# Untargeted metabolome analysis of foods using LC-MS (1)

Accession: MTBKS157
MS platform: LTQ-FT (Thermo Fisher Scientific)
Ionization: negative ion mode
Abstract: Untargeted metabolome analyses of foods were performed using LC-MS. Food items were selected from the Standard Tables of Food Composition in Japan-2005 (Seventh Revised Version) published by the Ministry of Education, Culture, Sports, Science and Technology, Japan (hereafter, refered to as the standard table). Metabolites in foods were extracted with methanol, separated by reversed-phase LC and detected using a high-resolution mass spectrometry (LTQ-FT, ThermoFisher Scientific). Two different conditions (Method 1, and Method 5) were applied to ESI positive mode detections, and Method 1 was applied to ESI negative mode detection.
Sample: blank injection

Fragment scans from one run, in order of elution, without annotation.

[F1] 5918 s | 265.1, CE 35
96.8,999
237.1,29
247.1,71
265.4,23

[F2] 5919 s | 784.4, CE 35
439.3,55
454.2,999
454.8,24
525.5,32
633.4,24
696.1,28
741.3,32
748.4,246
766.3,33

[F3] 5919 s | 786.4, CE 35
440.3,33
441.5,25
454.6,246
455.5,459
456.3,999
457.3,28
502.5,56
732.7,82
748.4,114
749.6,23
750.5,177

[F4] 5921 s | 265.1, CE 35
96.8,999
197.2,49
221.2,21
247.1,72
265.0,32

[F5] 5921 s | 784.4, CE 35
454.3,999
738.0,22
748.5,212

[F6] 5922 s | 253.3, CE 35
81.1,22
84.9,41
94.7,37
99.0,36
112.9,28
141.0,32
153.0,44
154.8,22
181.1,21
189.0,50
195.2,38
196.2,34
197.2,77
199.2,37
209.1,319
210.4,120
223.2,54
225.3,999
233.3,36
235.3,622
237.3,867

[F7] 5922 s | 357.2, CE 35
185.1,22
187.0,49
199.2,21
201.1,23
216.9,26
261.3,25
263.2,30
297.2,30
299.4,32
311.0,33
323.2,83
339.3,999
341.3,215

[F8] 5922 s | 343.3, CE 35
239.3,22
249.1,45
264.1,21
299.3,67
301.4,30
311.3,109
324.7,38
325.3,999
327.4,62
343.4,52

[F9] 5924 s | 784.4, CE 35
439.3,48
454.2,999
614.8,24
738.1,21
748.4,233
766.4,20

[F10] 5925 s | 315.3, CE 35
225.3,54
253.3,999
254.2,20
257.1,38
269.2,21
271.4,39
297.3,785
299.2,30

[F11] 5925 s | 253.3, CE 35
85.1,25
108.9,56
153.2,24
169.7,55
173.3,21
180.8,36
181.9,34
191.1,20
195.1,41
197.0,68
199.1,34
209.2,67
210.9,28
216.9,37
225.2,999
231.2,43
235.2,575
237.2,857
249.4,28
252.9,28

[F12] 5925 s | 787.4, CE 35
432.7,27
441.3,67
453.6,31
454.4,42
455.6,159
456.4,999
457.3,641
459.2,22
740.8,135
741.5,46
743.4,41
749.4,165
750.5,85
751.7,248
769.2,169
770.4,21
787.7,67
